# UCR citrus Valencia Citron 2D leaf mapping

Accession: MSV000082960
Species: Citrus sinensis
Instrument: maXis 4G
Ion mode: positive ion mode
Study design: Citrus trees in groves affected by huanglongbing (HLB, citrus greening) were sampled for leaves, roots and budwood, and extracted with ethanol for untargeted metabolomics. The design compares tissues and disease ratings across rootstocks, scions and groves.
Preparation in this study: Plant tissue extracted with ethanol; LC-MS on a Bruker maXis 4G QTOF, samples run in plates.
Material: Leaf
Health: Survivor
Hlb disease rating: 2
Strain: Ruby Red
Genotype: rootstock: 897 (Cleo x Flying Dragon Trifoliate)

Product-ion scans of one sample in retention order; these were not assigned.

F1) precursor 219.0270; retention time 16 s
98.0151 = 2; 124.9893 = 3; 125.9865 = 3; 137.9931 = 2; 143.9993 = 5; 146.0212 = 2; 158.9962 = 7; 160.0983 = 7; 161.0269 = 2; 162.0079 = 5; 164.0402 = 2; 165.0002 = 2; 170.0362 = 2; 173.0374 = 2; 179.0222 = 3; 182.0223 = 2; 184.0529 = 2; 184.9845 = 2; 186.0175 = 4; 191.0431 = 3; 191.2446 = 2; 193.0073 = 3; 198.0171 = 2; 199.8626 = 3; 200.0451 = 23; 209.0468 = 11; 211.0050 = 2; 219.0266 = 100

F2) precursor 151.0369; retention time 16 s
98.0137 = 6; 98.9759 = 10; 100.0245 = 9; 106.0115 = 5; 110.0108 = 30; 119.0163 = 17; 121.0216 = 5; 128.0211 = 100; 129.0210 = 5; 131.0326 = 5; 137.0284 = 50; 145.9947 = 5; 146.0302 = 79; 146.9958 = 7; 147.0338 = 8; 148.0347 = 5; 149.0014 = 4; 149.0356 = 7

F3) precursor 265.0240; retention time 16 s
98.9759 = 59; 104.1048 = 38; 116.9877 = 44; 117.9853 = 12; 144.0474 = 13; 144.9715 = 19; 147.0714 = 14; 158.9803 = 15; 158.9956 = 24; 160.0942 = 32; 161.0940 = 13; 162.9898 = 14; 163.9869 = 19; 177.0057 = 100; 181.0037 = 25; 186.0172 = 14; 191.0075 = 13; 195.0211 = 31; 199.9836 = 13; 205.0058 = 16; 223.0131 = 63; 224.0292 = 13; 232.0289 = 14; 237.0319 = 24; 246.0612 = 33; 249.0450 = 16; 255.0340 = 20; 265.0211 = 63

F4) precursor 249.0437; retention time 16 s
104.1083 = 100; 105.1101 = 35; 114.0230 = 7; 129.0036 = 11; 143.0198 = 7; 146.0195 = 5; 156.0197 = 5; 158.0341 = 4; 160.0992 = 7; 161.0296 = 10; 177.0210 = 6; 189.0303 = 12; 203.0124 = 6; 203.0440 = 5; 206.0484 = 10; 217.0368 = 4; 247.1782 = 5; 247.2023 = 13

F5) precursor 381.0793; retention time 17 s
85.0286 = 1; 116.0697 = 3; 131.0184 = 1; 142.0130 = 1; 177.0137 = 1; 193.0700 = 1; 197.0293 = 1; 199.0196 = 1; 200.0462 = 2; 201.0081 = 1; 203.0272 = 1; 203.0552 = 2; 206.0475 = 1; 209.0493 = 1; 219.0312 = 1; 221.0333 = 1; 224.0345 = 1; 231.0189 = 2; 237.9946 = 1; 269.0745 = 1; 275.0655 = 1; 286.9377 = 1; 287.0714 = 12; 288.0518 = 1; 288.0782 = 1; 291.0357 = 1; 379.0790 = 1; 381.0791 = 100

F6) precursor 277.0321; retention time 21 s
85.0259 = 7; 118.0791 = 6; 124.0223 = 6; 130.0715 = 9; 140.9848 = 8; 144.0539 = 7; 155.0120 = 9; 162.9724 = 7; 170.0831 = 7; 184.0560 = 7; 187.0459 = 6; 192.0532 = 6; 201.0472 = 6; 206.0242 = 7; 207.0357 = 7; 213.9977 = 8; 225.0288 = 6; 226.0381 = 7; 229.9782 = 6; 230.0217 = 6; 235.0487 = 8; 244.0559 = 9; 248.9954 = 6; 249.0191 = 7; 253.0119 = 6; 253.0433 = 7; 262.0433 = 10; 277.0339 = 100

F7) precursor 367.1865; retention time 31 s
120.0617 = 4; 132.0771 = 5; 132.0998 = 7; 134.0588 = 6; 158.0241 = 6; 160.0756 = 63; 163.0527 = 6; 173.9644 = 4; 186.9880 = 8; 188.9656 = 4; 203.0640 = 5; 216.0052 = 5; 221.0706 = 5; 228.0364 = 8; 234.9849 = 6; 254.9996 = 6; 258.0528 = 6; 260.0322 = 6; 265.0167 = 5; 268.9952 = 5; 276.9787 = 4; 294.9161 = 5; 322.1284 = 22; 341.0258 = 4; 350.1439 = 7; 365.1109 = 10; 365.1678 = 6; 367.1847 = 100

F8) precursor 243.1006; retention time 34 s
85.0277 = 18; 130.0412 = 16; 131.0342 = 14; 142.9846 = 14; 161.0648 = 26; 163.9713 = 18; 168.9292 = 23; 170.0740 = 21; 175.0329 = 17; 177.0584 = 23; 184.0478 = 20; 184.9670 = 28; 187.0403 = 15; 189.0536 = 27; 193.1217 = 20; 198.9526 = 15; 201.0576 = 14; 205.9540 = 22; 207.0395 = 12; 213.0952 = 24; 215.0692 = 15; 228.8202 = 17; 229.2506 = 12; 243.0982 = 100

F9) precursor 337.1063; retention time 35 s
107.0123 = 6; 111.0459 = 5; 113.0246 = 8; 129.0012 = 7; 132.9624 = 11; 137.0632 = 6; 141.9835 = 5; 145.0484 = 7; 156.0692 = 5; 160.0561 = 5; 175.0014 = 5; 205.9941 = 6; 222.0440 = 6; 223.0161 = 13; 229.0634 = 5; 235.0137 = 7; 249.0023 = 5; 263.0257 = 8; 263.9805 = 5; 273.9919 = 8; 285.0195 = 6; 291.0249 = 6; 291.9843 = 6; 293.0592 = 7; 305.0835 = 5; 321.0844 = 7; 331.0129 = 8; 337.1043 = 100

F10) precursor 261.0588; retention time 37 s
98.9852 = 5; 99.0421 = 9; 143.9748 = 4; 144.0566 = 3; 157.1309 = 3; 171.0800 = 4; 182.0709 = 4; 189.0624 = 5; 195.9569 = 3; 203.0381 = 4; 206.0573 = 7; 211.9899 = 6; 213.9691 = 6; 213.9954 = 4; 225.0762 = 4; 229.0433 = 2; 230.0547 = 3; 237.0362 = 6; 238.9998 = 4; 243.0508 = 11; 243.0901 = 4; 244.0789 = 4; 244.1129 = 4; 244.9605 = 5; 259.0414 = 3; 259.0925 = 13; 261.0596 = 100

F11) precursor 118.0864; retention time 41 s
116.9692 = 14; 117.0743 = 15; 117.9311 = 5; 117.9637 = 7; 118.0621 = 5; 118.0881 = 100

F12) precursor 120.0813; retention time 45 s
103.0580 = 6; 120.0817 = 100
